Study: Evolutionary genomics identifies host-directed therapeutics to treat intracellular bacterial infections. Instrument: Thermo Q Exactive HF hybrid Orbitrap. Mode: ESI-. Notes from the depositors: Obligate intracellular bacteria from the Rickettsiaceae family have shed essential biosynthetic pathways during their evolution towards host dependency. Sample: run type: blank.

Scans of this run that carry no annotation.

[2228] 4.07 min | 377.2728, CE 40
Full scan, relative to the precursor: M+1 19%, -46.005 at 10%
51.9459 | 55; 85.1051 | 62; 259.8755 | 58; 301.7827 | 100

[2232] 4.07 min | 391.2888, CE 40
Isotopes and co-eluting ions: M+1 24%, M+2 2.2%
59.0125 | 100; 301.8031 | 2

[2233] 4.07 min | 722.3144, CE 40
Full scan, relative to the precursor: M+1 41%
63.0668 | 39; 164.9094 | 48; 301.7888 | 69; 321.3159 | 96; 365.3058 | 100; 383.3187 | 94

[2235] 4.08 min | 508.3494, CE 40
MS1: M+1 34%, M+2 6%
61.9870 | 100; 107.5994 | 10; 108.2803 | 9; 122.1098 | 11; 178.6016 | 9; 301.7747 | 23

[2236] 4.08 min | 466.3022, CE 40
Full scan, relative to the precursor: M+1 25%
61.9874 | 100; 65.0390 | 26; 67.9187 | 25; 198.0611 | 28; 301.7893 | 65

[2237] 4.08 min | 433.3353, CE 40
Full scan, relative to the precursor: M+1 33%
59.0128 | 100; 79.9500 | 28; 120.9516 | 23; 232.9774 | 25; 269.0249 | 31

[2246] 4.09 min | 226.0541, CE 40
57.0334 | 100; 61.9871 | 18; 61.9926 | 10; 92.0498 | 14; 123.9607 | 9; 141.0008 | 29; 156.0115 | 45; 184.0436 | 23; 226.0528 | 59

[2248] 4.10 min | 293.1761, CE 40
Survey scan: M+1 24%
63.0715 | 8; 96.9592 | 33; 136.0889 | 38; 192.1153 | 26; 193.1588 | 59; 220.1454 | 44; 221.1541 | 100; 236.1058 | 62; 249.1856 | 15; 274.8821 | 10; 293.1771 | 56

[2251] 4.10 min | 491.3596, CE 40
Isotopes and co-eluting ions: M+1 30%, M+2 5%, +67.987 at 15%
158.9302 | 76; 178.0060 | 79; 218.9337 | 91; 281.0302 | 79; 301.7726 | 84; 301.8062 | 100

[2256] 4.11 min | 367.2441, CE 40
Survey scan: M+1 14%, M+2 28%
274.7557 | 30; 301.7663 | 64; 301.8067 | 100; 319.9122 | 35

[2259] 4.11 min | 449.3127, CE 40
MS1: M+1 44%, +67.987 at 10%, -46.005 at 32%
72.1941 | 59; 111.2194 | 63; 113.2006 | 62; 116.7103 | 57; 172.9199 | 57; 301.7905 | 100; 404.0369 | 72

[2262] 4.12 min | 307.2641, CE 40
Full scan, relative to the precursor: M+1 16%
50.0489 | 13; 165.0068 | 15; 176.9711 | 13; 214.2481 | 13; 301.7786 | 18; 307.2633 | 100

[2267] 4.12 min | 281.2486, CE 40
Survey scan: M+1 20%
254.2853 | 1; 281.2485 | 100

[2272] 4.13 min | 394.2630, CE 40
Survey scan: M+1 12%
60.9809 | 17; 61.9871 | 100; 91.0250 | 19; 301.7621 | 23; 301.8007 | 33

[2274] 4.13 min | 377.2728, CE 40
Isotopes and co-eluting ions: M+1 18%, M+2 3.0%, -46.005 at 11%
51.9666 | 60; 136.8428 | 59; 237.1008 | 67; 301.7714 | 91; 301.8067 | 100; 310.2606 | 67; 336.9497 | 67

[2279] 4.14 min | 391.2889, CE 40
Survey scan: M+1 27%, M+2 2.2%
59.0125 | 100; 331.2689 | 3

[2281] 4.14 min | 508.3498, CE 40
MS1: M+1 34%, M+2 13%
59.4360 | 11; 61.9871 | 100; 81.6444 | 11; 103.5368 | 10; 150.3359 | 11; 158.7584 | 11; 168.8987 | 11; 176.7722 | 12; 250.7071 | 12; 301.7821 | 23

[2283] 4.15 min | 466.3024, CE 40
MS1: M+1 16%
57.8919 | 35; 61.9871 | 100; 156.1934 | 42; 215.0816 | 40; 301.7900 | 87

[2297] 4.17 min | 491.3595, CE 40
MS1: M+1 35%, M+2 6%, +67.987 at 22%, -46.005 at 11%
51.3214 | 36; 52.7717 | 35; 53.9498 | 34; 54.3134 | 36; 153.2955 | 37; 159.4741 | 35; 182.6845 | 36; 301.7780 | 100

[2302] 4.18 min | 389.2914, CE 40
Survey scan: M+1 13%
58.5154 | 24; 59.0128 | 100; 77.6370 | 24; 109.7492 | 22; 124.9941 | 27; 301.7825 | 32

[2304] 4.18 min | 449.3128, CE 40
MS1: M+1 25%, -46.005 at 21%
91.0457 | 74; 247.9456 | 59; 261.9525 | 63; 301.7988 | 100

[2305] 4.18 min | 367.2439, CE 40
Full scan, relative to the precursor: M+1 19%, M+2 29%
199.9868 | 24; 202.9877 | 31; 301.7797 | 100; 343.4063 | 24

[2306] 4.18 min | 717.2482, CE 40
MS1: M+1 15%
61.9871 | 100; 246.7677 | 6; 298.0946 | 6; 301.7997 | 9; 370.3832 | 7; 583.8389 | 7

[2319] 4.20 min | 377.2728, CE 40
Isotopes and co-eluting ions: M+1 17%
57.4415 | 54; 62.4197 | 45; 85.2397 | 47; 146.6232 | 48; 204.6032 | 48; 231.6709 | 59; 301.8033 | 100

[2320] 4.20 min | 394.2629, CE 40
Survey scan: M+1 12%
61.9870 | 100; 120.9271 | 24; 301.7756 | 40; 301.8070 | 27

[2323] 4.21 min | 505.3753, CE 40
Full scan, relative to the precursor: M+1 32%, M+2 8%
59.0125 | 100; 63.8981 | 5; 96.9159 | 5; 175.1866 | 5; 215.1020 | 4; 224.0949 | 5; 301.7949 | 10; 427.9127 | 4

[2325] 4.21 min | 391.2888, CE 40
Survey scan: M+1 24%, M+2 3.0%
59.0126 | 100; 301.7778 | 3

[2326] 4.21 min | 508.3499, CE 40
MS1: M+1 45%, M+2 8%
61.9870 | 100; 233.9505 | 24; 238.7276 | 21; 249.1730 | 21; 301.8018 | 84; 321.1178 | 23; 461.0775 | 23

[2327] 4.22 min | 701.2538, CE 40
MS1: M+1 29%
61.9871 | 100; 70.9148 | 10; 126.0882 | 10; 557.2396 | 10

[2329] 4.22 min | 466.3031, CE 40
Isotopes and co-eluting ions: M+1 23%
61.9872 | 100; 202.8444 | 41; 274.7860 | 38; 301.7792 | 84; 312.0428 | 40; 340.2059 | 43
